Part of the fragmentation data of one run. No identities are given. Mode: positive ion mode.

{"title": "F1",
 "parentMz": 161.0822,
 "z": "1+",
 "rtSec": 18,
 "Mz": [54.0345,68.0501,79.0296,92.0490,93.0450,95.0606,96.0446,105.0701,119.0605,119.0855,120.0560,121.0637,134.0713,161.0824],
 "y": [9,38,10,7,57,26,23,11,27,8,83,32,11,100]}

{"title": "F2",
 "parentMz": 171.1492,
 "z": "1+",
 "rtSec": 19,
 "Mz": [57.0743,72.0451,83.0861,89.0715,171.1493],
 "y": [4,77,20,100,84]}

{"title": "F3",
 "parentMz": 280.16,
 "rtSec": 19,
 "Mz": [65.0702,65.0735,149.0235,150.0267,210.2019],
 "y": [10,28,100,9,6]}

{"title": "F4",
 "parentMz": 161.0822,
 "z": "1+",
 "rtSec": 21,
 "Mz": [54.0345,68.0500,79.0294,93.0451,95.0606,96.0448,105.0704,107.0601,111.0556,119.0605,120.0560,121.0636,134.0712,161.0825],
 "y": [7,26,8,62,18,23,8,5,7,20,76,19,23,100]}

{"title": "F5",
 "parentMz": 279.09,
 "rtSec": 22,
 "Mz": [57.0706,63.9019,71.0861,91.0805,102.0523,149.0235,160.0037,172.0060,219.0533,279.0925],
 "y": [5,60,5,3,3,100,4,3,4,21]}

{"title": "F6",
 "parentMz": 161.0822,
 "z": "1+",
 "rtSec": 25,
 "Mz": [54.0346,65.0259,68.0501,69.0453,92.0500,93.0452,95.0607,96.0449,108.0557,119.0606,120.0559,121.0641,134.0712,161.0824],
 "y": [9,28,42,7,8,64,17,20,8,20,86,29,21,100]}

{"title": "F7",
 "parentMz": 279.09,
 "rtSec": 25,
 "Mz": [63.9023,63.9058,70.9364,71.0860,134.0970,149.0235,150.0266,219.0573,279.0935],
 "y": [13,71,4,4,4,100,4,7,31]}

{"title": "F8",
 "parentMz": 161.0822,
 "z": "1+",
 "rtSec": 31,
 "Mz": [54.0345,65.0252,68.0502,79.0294,93.0452,95.0606,96.0446,111.0558,119.0604,119.0857,120.0558,121.0634,134.0711,161.0825],
 "y": [10,31,50,8,76,24,23,9,30,7,83,26,22,100]}

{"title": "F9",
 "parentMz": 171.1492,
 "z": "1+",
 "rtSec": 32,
 "Mz": [72.0449,83.0858,89.0714,138.8421,171.1495],
 "y": [86,25,96,6,100]}

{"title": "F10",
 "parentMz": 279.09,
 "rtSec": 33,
 "Mz": [57.0705,63.9011,92.9327,114.8726,149.0234,195.9910,214.2302,219.0575,264.8977,279.0928],
 "y": [3,52,3,3,100,3,3,5,3,24]}

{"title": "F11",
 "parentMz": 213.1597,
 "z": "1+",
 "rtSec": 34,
 "Mz": [88.0762,103.0624,114.0553,213.1599],
 "y": [100,6,7,11]}

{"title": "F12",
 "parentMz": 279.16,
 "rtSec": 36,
 "Mz": [52.2420,53.3139,64.2542,71.0859,82.4729,94.7810,96.7673,124.3499,138.3513,149.0233,180.7504,209.5970,223.5014,229.5930],
 "y": [3,3,40,4,3,3,8,4,3,100,4,3,3,3]}

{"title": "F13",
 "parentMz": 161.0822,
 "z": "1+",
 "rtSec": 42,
 "Mz": [54.0345,68.0501,69.0452,79.0295,92.0499,93.0452,95.0609,96.0447,111.0554,119.0605,120.0559,121.0640,134.0716,161.0822],
 "y": [9,35,8,11,8,57,17,22,7,14,73,28,15,100]}

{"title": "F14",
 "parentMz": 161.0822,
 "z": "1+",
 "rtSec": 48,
 "Mz": [68.0501,69.0453,79.0295,92.0501,93.0451,95.0608,96.0448,105.0706,119.0606,119.0857,120.0558,121.0639,134.0713,161.0825],
 "y": [39,8,10,7,59,20,25,9,10,8,79,31,16,100]}

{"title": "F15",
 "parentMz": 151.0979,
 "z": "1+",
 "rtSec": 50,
 "Mz": [67.0297,68.0331,68.0501,69.0453,82.0657,83.0609,84.0561,109.0764,110.0716,111.0794,124.0870,134.0712,135.0918,151.0977],
 "y": [13,8,12,19,5,8,8,18,51,78,17,11,6,100]}

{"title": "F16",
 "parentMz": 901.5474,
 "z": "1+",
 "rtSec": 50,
 "Mz": [499.2128,500.2129,517.2233,518.2278,527.2081,529.2234,535.2344,545.2183,546.2213,555.2015,563.2284,573.2129,574.2158,605.2394],
 "y": [25,5,24,7,6,25,6,100,22,7,5,25,5,12]}

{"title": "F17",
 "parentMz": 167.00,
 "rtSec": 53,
 "Mz": [61.0113,78.0139,79.0218,90.9481,115.9642,116.9095,134.9198,139.0002,141.0160,142.9669,143.9671,150.9511,152.9304,157.0109],
 "y": [33,20,54,13,11,18,98,19,16,51,15,14,24,100]}

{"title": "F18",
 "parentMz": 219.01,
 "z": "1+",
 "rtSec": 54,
 "Mz": [61.0114,134.9562,150.9511,152.9666,157.0110,158.0132,159.0065,168.9613,174.9513,178.9459,192.9621,196.9570,200.9993,219.0102],
 "y": [29,56,42,21,60,12,100,8,11,10,72,7,7,11]}

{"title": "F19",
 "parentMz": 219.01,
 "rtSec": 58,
 "Mz": [61.0114,134.9562,139.0004,150.9510,152.9671,157.0110,158.0143,159.0066,168.9615,174.9515,178.9469,192.9621,200.9996,219.0099],
 "y": [26,29,5,22,11,59,14,100,5,8,6,53,5,11]}

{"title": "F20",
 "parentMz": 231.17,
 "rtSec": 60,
 "Mz": [55.0550,61.0113,83.0497,85.9801,96.0808,101.0599,114.0916,115.0949,131.1180,213.1596,214.1437],
 "y": [5,3,2,22,2,4,100,5,21,11,6]}

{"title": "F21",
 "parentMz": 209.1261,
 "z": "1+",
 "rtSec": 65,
 "Mz": [61.0114,79.0216,81.0704,93.0703,121.1009,134.9196,167.9541,168.9159,184.9692,185.9277,185.9638,186.9270,203.9382,209.1261],
 "y": [5,6,13,5,4,11,12,5,9,46,18,20,95,100]}

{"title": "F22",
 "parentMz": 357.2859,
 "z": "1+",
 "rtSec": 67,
 "Mz": [96.0811,113.1074,114.0915,131.1179,209.1646,226.1914,227.1751,228.1790,244.2017,245.2044,322.2481,339.2755,340.2585,357.2858],
 "y": [16,6,96,34,23,10,100,6,55,6,12,13,31,49]}

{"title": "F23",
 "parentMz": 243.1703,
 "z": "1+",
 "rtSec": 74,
 "Mz": [84.9602,85.0652,113.0599,114.0915,115.0950,131.1179,208.1331],
 "y": [3,36,27,100,5,13,3]}

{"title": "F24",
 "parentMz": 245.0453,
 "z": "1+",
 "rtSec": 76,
 "Mz": [61.0113,109.0264,134.9197,149.9435,150.9510,157.0109,159.0084,166.9952,167.9535,184.9700,185.0058,185.9642,212.8969,230.9076],
 "y": [15,20,20,18,13,10,100,36,50,18,31,100,14,10]}

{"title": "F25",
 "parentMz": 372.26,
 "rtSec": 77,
 "Mz": [89.0602,133.0859,204.1693,223.8898,294.9549],
 "y": [89,48,5,7,100]}

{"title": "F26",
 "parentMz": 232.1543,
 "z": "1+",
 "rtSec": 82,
 "Mz": [55.0548,69.0704,83.0496,96.0812,101.0602,114.0916,115.0756,115.0950,132.1020,214.1436,215.1452],
 "y": [5,5,2,4,5,100,3,4,19,28,2]}

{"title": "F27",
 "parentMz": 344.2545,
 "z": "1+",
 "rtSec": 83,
 "Mz": [89.0601,96.0811,114.0916,115.0950,131.1179,209.1650,214.1437,226.1922,227.1752,228.1591,228.1792,244.2016,326.2434,327.2260],
 "y": [6,6,100,3,17,2,3,2,35,12,2,13,15,11]}

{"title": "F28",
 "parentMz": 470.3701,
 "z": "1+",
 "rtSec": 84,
 "Mz": [96.0813,114.0915,131.1180,209.1645,226.1910,227.1752,228.1594,244.2016,322.2488,340.2588,357.2858,452.3607,453.3430,470.3701],
 "y": [17,100,18,41,20,87,14,51,40,46,49,21,25,51]}

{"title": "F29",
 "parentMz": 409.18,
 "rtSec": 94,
 "Mz": [57.8128,60.3391,65.8423,65.8490,65.8523,66.4920,74.5590,202.5513,271.4938,409.1830],
 "y": [3,4,6,6,7,4,3,3,4,100]}

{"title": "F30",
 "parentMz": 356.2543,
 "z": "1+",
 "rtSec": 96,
 "Mz": [85.0653,96.0811,113.0599,113.1075,114.0915,115.0948,131.1178,190.1228,207.1495,208.1331,227.1753,244.2016],
 "y": [11,7,8,3,100,3,10,5,2,19,11,5]}

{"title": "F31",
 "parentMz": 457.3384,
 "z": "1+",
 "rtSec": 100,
 "Mz": [96.0812,114.0915,131.1174,209.1646,226.1907,227.1750,228.1591,228.1791,244.2014,327.2266,340.2596,357.2845,439.3253,440.3141],
 "y": [11,100,11,11,6,48,18,4,21,9,13,9,16,7]}

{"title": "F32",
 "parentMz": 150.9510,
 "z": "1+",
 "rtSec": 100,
 "Mz": [61.0113,67.9354,72.9376,90.9481,102.9301,105.9172,105.9634,107.9600,120.9406,128.0193,135.9276,138.9511,140.9509,150.9509],
 "y": [100,7,19,8,9,7,14,14,36,8,20,12,7,36]}

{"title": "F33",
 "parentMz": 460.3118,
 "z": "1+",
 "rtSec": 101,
 "Mz": [89.0602,133.0858,172.9941,177.0008,245.1237,335.2063,341.1528],
 "y": [100,22,3,3,3,3,3]}

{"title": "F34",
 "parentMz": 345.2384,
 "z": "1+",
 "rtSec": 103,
 "Mz": [55.0549,69.0704,96.0812,101.0600,114.0915,115.0758,132.1019,214.1439,227.1746,228.1592,229.1632,245.1858,327.2274],
 "y": [3,3,7,3,100,3,17,3,7,57,5,14,22]}

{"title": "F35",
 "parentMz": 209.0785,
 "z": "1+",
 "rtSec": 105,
 "Mz": [61.0114,79.0215,107.0857,134.9196,145.1012,167.9539,168.9170,174.9849,184.9689,185.9277,185.9639,186.9265,203.9380,209.0785],
 "y": [5,5,5,11,4,14,14,5,17,41,21,29,100,20]}

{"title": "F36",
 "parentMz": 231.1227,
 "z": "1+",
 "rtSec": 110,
 "Mz": [55.0549,57.0342,69.0705,83.0860,84.0892,93.0702,95.0858,111.0807,121.0649,129.0911,139.0752,157.0859,175.0963,231.1208],
 "y": [14,14,14,100,5,5,4,35,4,5,7,19,13,5]}

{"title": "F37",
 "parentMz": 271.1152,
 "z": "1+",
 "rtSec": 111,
 "Mz": [55.9350,62.0190,79.0219,90.9485,115.9215,177.9498,215.0767,233.0868,247.0275,271.1156],
 "y": [13,6,9,8,5,6,43,10,13,100]}

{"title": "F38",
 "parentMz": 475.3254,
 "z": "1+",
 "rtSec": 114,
 "Mz": [58.9764,80.9265,166.0898,313.2323,475.3252],
 "y": [1,1,1,1,100]}

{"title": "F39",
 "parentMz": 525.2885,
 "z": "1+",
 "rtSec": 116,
 "Mz": [72.8924,73.0272,85.0574,136.8319,136.9220,152.0994,436.1407,525.2872],
 "y": [1,1,1,1,1,1,1,100]}

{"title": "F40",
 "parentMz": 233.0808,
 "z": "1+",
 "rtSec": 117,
 "Mz": [65.0622,145.0646,173.0592,174.0673,177.0910,187.0752,190.0622,191.0665,201.0545,205.0858,206.0892,218.0573,231.0646,233.0806],
 "y": [3,4,2,5,4,3,22,3,3,49,4,3,5,100]}

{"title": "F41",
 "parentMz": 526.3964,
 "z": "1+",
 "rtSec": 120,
 "Mz": [96.0812,114.0915,115.0948,131.1178,209.1647,226.1913,227.1751,228.1593,244.2018,322.2478,339.2749,340.2578,341.2417,357.2848],
 "y": [5,100,4,6,7,5,21,15,8,4,4,7,6,5]}

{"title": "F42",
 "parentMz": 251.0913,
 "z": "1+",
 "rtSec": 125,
 "Mz": [121.1014,137.0596,173.1324,177.0909,189.0908,190.0627,191.0704,205.0859,206.0894,215.0698,223.0960,233.0808,233.1528,251.0901],
 "y": [12,6,15,100,33,12,14,59,6,28,44,89,8,16]}

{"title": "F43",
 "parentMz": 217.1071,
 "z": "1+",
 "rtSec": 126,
 "Mz": [55.0549,83.0496,87.0445,89.0238,89.0601,101.0600,111.0443,127.0754,129.0547,155.0702,156.0735,157.0109,173.0808,217.1068],
 "y": [9,18,5,4,8,14,61,8,9,100,7,36,39,20]}

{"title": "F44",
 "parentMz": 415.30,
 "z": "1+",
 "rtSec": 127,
 "Mz": [96.0812,113.1076,114.0916,115.0949,132.1019,169.1333,209.1648,227.1752,228.1592,229.1626,245.1857,340.2594,341.2415,342.2466],
 "y": [3,3,100,11,5,3,4,6,26,6,7,2,5,2]}

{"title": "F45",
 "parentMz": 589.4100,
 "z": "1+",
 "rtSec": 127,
 "Mz": [64.1461,589.4126],
 "y": [3,100]}

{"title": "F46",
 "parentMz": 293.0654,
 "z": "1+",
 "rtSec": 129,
 "Mz": [114.0913,163.0749,175.0753,177.0544,191.0701,192.0736,201.0542,203.0702,219.0650,220.0691,229.0495,231.0648,247.0599,248.0629],
 "y": [6,8,70,12,98,6,7,69,100,8,8,20,60,6]}

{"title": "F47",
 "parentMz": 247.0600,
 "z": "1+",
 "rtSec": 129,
 "Mz": [135.0802,151.0388,163.0752,168.9172,175.0753,177.0546,186.9276,191.0701,192.0735,201.0544,203.0701,219.0650,229.0488,247.0599],
 "y": [3,6,15,7,26,5,14,100,8,10,8,31,3,10]}

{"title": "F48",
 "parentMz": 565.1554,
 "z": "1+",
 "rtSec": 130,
 "Mz": [57.0341,69.0340,71.0497,73.0290,85.0289,97.0286,129.0546,287.0547,288.0583,299.0536,329.0653,353.0648,365.0639,383.0758],
 "y": [5,4,33,6,44,5,6,100,9,5,10,10,6,12]}

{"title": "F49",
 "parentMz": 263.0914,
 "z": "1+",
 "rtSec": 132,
 "Mz": [65.0634,173.0960,199.0753,203.9300,217.0858,218.0885,227.0702,245.0807,246.0842],
 "y": [3,9,3,2,39,4,11,100,10]}

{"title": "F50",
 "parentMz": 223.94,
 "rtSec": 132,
 "Mz": [55.9351,61.0114,62.0191,71.9299,72.9377,90.9480,93.0701,118.9250,137.0120,151.9592,155.9745,165.0067,165.0545,177.9563],
 "y": [10,7,100,17,8,10,8,12,8,7,16,37,8,10]}

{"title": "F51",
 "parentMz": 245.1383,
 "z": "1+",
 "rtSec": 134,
 "Mz": [55.0550,57.0342,67.0549,69.0341,79.0548,81.0704,83.0860,97.1016,107.0858,125.0962,135.0806,171.1015,189.1120,245.1377],
 "y": [23,21,14,7,9,9,34,100,23,90,8,11,20,8]}

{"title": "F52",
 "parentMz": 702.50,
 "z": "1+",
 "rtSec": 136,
 "Mz": [64.3631,702.4963],
 "y": [2,100]}

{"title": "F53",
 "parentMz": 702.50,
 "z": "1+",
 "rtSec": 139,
 "Mz": [400.4166,628.8049,702.4961],
 "y": [1,1,100]}

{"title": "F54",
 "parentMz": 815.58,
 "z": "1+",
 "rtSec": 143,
 "Mz": [64.1679,64.1717,96.7675,815.5810],
 "y": [3,3,1,100]}

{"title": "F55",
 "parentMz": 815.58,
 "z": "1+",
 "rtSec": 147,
 "Mz": [64.0947,134.9070,194.8707,311.7194,366.2789,609.6129,773.5445,815.5800],
 "y": [1,1,1,1,1,1,1,100]}

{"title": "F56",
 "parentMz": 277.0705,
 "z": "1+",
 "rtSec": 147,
 "Mz": [159.0805,175.0753,176.0785,187.0749,190.0621,203.0701,204.0731,205.0860,231.0650,231.1017,232.0695,233.0803,259.0598,260.0626],
 "y": [7,84,6,8,4,49,5,9,48,3,5,6,100,10]}

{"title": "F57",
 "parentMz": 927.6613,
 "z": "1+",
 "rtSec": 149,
 "Mz": [64.5329,927.6617],
 "y": [1,100]}

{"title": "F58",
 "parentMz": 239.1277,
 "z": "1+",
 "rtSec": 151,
 "Mz": [83.0497,93.0703,95.0859,101.0600,107.0858,121.0650,121.1014,149.1324,175.1116,193.1223,194.1257,221.1171,222.1207,239.1276],
 "y": [6,42,7,6,15,31,12,62,9,100,10,75,8,92]}

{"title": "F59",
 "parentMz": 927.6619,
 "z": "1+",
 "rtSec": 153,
 "Mz": [397.2893,723.9653,927.6609],
 "y": [1,1,100]}

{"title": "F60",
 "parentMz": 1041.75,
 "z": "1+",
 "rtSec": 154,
 "Mz": [1040.7460,1041.7485],
 "y": [84,100]}

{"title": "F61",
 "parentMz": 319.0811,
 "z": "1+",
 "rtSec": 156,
 "Mz": [188.0829,200.0468,215.0701,228.0409,241.0501,243.0649,244.0686,245.0452,259.0596,273.0758,275.0912,276.0948,287.0550,301.0702],
 "y": [19,5,34,8,14,100,5,5,14,20,83,10,6,29]}

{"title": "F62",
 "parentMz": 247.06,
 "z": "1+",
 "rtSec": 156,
 "Mz": [147.0803,151.0387,163.0752,168.9173,175.0752,176.0785,186.9277,191.0700,192.0734,201.0545,203.0698,219.0648,224.9273,247.0600],
 "y": [13,10,21,8,93,8,13,100,8,11,14,66,7,9]}

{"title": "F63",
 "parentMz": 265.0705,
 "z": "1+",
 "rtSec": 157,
 "Mz": [79.0216,114.0914,142.9505,147.0802,163.0754,175.0752,191.0701,201.1275,203.0702,219.0649,220.0690,221.0809,247.0595,265.0706],
 "y": [8,13,13,12,12,82,72,5,77,100,5,31,27,67]}

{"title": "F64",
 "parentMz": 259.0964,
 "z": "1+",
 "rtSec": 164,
 "Mz": [171.0800,185.0960,187.1112,199.0750,201.0909,207.8757,213.0907,214.0943,225.8861,231.1012,232.1044,241.0854,242.0895,259.0960],
 "y": [10,2,3,4,5,2,36,4,3,100,12,45,4,57]}

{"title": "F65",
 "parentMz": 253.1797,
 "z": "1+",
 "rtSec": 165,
 "Mz": [81.0704,93.0700,95.0860,105.0702,107.0857,109.1013,119.0856,133.1011,147.1167,157.1012,175.1117,189.1636,217.1587,235.1692],
 "y": [48,37,47,40,46,33,38,100,40,34,66,56,34,56]}

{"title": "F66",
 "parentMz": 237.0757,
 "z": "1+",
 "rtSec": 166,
 "Mz": [55.9351,163.0751,169.9323,173.0598,175.0753,177.0545,183.9119,191.0700,201.0544,201.9220,209.0806,213.9224,219.0649,237.0758],
 "y": [25,92,11,13,36,18,33,100,21,16,30,39,68,12]}

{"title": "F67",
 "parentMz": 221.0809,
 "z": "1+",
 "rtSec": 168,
 "Mz": [95.0857,105.0699,119.0854,133.1012,135.0803,147.0805,147.1168,161.1318,174.9851,175.0751,175.1478,176.0788,203.0702,221.0804],
 "y": [7,8,9,7,6,10,14,10,14,100,7,9,14,81]}

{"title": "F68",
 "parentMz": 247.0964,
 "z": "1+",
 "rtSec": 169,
 "Mz": [95.0495,123.0441,124.0527,125.0598,169.0645,186.9280,197.0594,198.0674,201.0908,214.0621,215.0687,229.0856,230.0894,247.0962],
 "y": [7,73,7,23,7,11,18,10,35,35,10,100,10,49]}

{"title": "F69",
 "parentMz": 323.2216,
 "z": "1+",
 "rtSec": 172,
 "Mz": [55.0549,69.0704,83.0859,95.0859,107.0856,109.1016,111.0805,121.1013,147.1166,149.1326,171.1167,201.1630,241.1947,259.2050],
 "y": [41,82,100,79,35,55,51,62,55,91,35,74,77,42]}

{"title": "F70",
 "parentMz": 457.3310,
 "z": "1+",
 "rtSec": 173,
 "Mz": [83.0861,95.0858,107.0857,119.0856,121.1013,133.1014,145.1012,147.1166,159.1164,161.1326,173.1322,175.1475,185.1322,189.1273],
 "y": [57,78,68,54,99,91,60,90,84,66,100,60,74,56]}

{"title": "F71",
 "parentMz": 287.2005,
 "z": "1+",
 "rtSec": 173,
 "Mz": [95.0859,107.0857,109.1013,119.0857,133.1011,135.1167,147.1167,171.1167,185.1324,199.1479,213.1634,241.1948,242.1978,287.2002],
 "y": [22,16,12,12,22,38,16,15,23,33,11,100,13,44]}

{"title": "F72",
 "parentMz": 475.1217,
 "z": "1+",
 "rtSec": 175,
 "Mz": [114.0916,121.1016,145.0468,145.1003,294.0504,321.0365,325.0681,326.0726,353.0615],
 "y": [6,2,13,2,22,2,100,14,6]}

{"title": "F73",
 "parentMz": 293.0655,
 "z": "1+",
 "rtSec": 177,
 "Mz": [163.0757,175.0752,177.0543,191.0700,201.0546,203.0701,204.0733,205.0853,219.0650,229.0496,231.0650,247.0597,248.0639,275.0548],
 "y": [6,68,8,90,8,100,7,9,77,12,82,64,7,8]}

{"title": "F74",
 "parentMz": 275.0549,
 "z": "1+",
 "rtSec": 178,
 "Mz": [147.0799,163.0754,175.0753,176.0788,177.0546,191.0701,201.0539,203.0701,205.0499,219.0652,229.0490,231.0649,232.0684,247.0604],
 "y": [4,4,47,4,8,21,7,39,5,21,6,100,9,11]}

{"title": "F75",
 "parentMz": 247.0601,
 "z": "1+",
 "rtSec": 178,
 "Mz": [135.0803,145.1009,151.0390,163.0752,175.0754,177.0550,186.9278,191.0701,192.0735,201.0543,203.0702,219.0649,229.0492,247.0600],
 "y": [4,5,4,16,7,5,6,100,8,12,7,25,4,12]}

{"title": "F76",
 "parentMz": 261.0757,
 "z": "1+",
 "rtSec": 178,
 "Mz": [95.0860,149.0224,192.9623,205.0847,215.0697,217.0873,233.0811,243.0648,243.2099,244.0683,261.0754],
 "y": [1,1,4,1,11,1,3,37,1,4,100]}

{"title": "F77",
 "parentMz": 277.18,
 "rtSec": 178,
 "Mz": [81.0703,95.0859,97.0651,109.0651,111.0805,121.1014,123.0806,139.1118,149.0959,157.1012,203.0701,213.1634,231.1742,277.1781],
 "y": [18,23,26,64,19,96,100,35,17,17,37,60,94,88]}

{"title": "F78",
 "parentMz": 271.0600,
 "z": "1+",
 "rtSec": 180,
 "Mz": [169.0650,187.0387,197.0595,200.0467,212.0464,213.0535,215.0700,225.0546,227.0700,243.0649,244.0679,245.0803,253.0479,271.0598],
 "y": [10,10,22,12,40,7,100,14,36,65,9,12,8,67]}

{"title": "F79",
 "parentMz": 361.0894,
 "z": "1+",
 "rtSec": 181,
 "Mz": [114.0910,145.9635,163.0749,222.8822,343.0781,361.0889],
 "y": [4,2,2,2,4,100]}

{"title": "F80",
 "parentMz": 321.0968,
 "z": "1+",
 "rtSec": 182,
 "Mz": [175.0751,177.0913,187.0751,189.0909,193.0492,205.0857,215.0703,217.0858,219.0658,233.0807,243.0650,244.0695,261.0756,271.0588],
 "y": [9,11,11,20,4,14,26,21,8,18,100,10,7,7]}

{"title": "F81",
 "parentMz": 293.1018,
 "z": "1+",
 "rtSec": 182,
 "Mz": [175.0752,177.0908,187.0755,189.0909,191.0704,205.0862,215.0700,217.0858,219.0652,229.0856,233.0804,243.0649,257.0807,275.0910],
 "y": [63,29,26,93,38,27,78,100,63,38,39,75,40,55]}

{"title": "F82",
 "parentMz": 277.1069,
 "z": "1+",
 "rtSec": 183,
 "Mz": [61.0113,95.0859,105.0703,121.1014,159.1170,187.1116,213.0912,223.0753,231.1013,233.0811,241.0856,259.0961,260.0999,277.1075],
 "y": [3,6,3,8,7,51,11,6,23,10,18,100,8,6]}

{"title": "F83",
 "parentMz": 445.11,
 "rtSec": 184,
 "Mz": [114.0917,115.0369,294.0493,325.0679,326.0710,353.0619],
 "y": [3,6,20,100,12,5]}

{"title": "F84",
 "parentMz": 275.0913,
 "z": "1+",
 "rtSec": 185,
 "Mz": [185.0960,203.1065,211.0753,213.0908,215.0701,229.0858,230.0893,233.0443,233.0796,247.0598,247.0962,257.0804,260.0674,275.0911],
 "y": [17,9,12,10,15,100,9,46,13,20,69,21,11,93]}

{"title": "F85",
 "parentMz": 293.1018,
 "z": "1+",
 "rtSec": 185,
 "Mz": [185.0964,187.1116,213.0906,215.0700,229.0858,230.0892,233.0444,233.0794,247.0603,247.0962,248.0996,257.0806,275.0911,276.0945],
 "y": [5,4,3,4,33,3,17,6,8,44,4,9,100,11]}

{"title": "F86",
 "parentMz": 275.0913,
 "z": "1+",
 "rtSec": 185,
 "Mz": [185.0960,211.0750,213.0913,215.0700,229.0857,230.0891,233.0442,233.0795,234.0476,247.0598,247.0962,248.0997,257.0806,275.0911],
 "y": [17,13,11,16,100,31,47,12,13,20,71,26,20,83]}

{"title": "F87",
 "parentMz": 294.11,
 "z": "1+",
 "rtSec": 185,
 "Mz": [185.0959,187.1118,213.0906,229.0858,230.0893,233.0445,233.0796,234.9881,247.0602,247.0963,248.0996,257.0809,275.0911,276.0945],
 "y": [6,5,5,34,10,22,6,11,9,46,12,10,100,36]}

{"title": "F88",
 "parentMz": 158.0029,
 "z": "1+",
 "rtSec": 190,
 "Mz": [55.9351,72.9377,78.9975,90.9481,97.0079,106.9922,107.9506,115.9643,117.9596,125.0026,128.9508,135.9453,146.9612,153.9557],
 "y": [29,5,20,6,28,100,6,9,6,92,40,18,10,5]}

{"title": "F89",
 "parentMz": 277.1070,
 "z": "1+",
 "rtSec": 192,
 "Mz": [69.0704,107.0860,119.0856,121.1013,133.1011,159.1165,161.1324,177.1271,187.1115,231.1013,235.0961,241.0849,259.0959,259.2048],
 "y": [17,19,17,17,16,15,16,42,61,50,100,15,65,17]}

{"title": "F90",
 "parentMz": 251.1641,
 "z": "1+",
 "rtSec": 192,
 "Mz": [69.0341,81.0704,93.0703,95.0859,105.0699,107.0857,109.1015,121.1014,145.1012,177.1273,187.1480,205.1588,233.1536,251.1632],
 "y": [100,35,27,37,17,21,24,24,24,23,35,30,34,24]}

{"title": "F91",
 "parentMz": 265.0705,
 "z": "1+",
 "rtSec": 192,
 "Mz": [163.0750,175.0753,191.0701,192.0737,203.0701,219.0650,220.0681,247.0597,265.0704],
 "y": [3,13,100,7,15,99,9,6,15]}

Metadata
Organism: Euphorbiaceae
Instrument: Q-Exactive Plus
Preparation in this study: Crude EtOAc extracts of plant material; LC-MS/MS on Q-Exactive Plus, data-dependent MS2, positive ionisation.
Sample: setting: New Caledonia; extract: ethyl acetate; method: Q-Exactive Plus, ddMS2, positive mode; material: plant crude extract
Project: New Caledonian Euphorbiaceae part2
Accession: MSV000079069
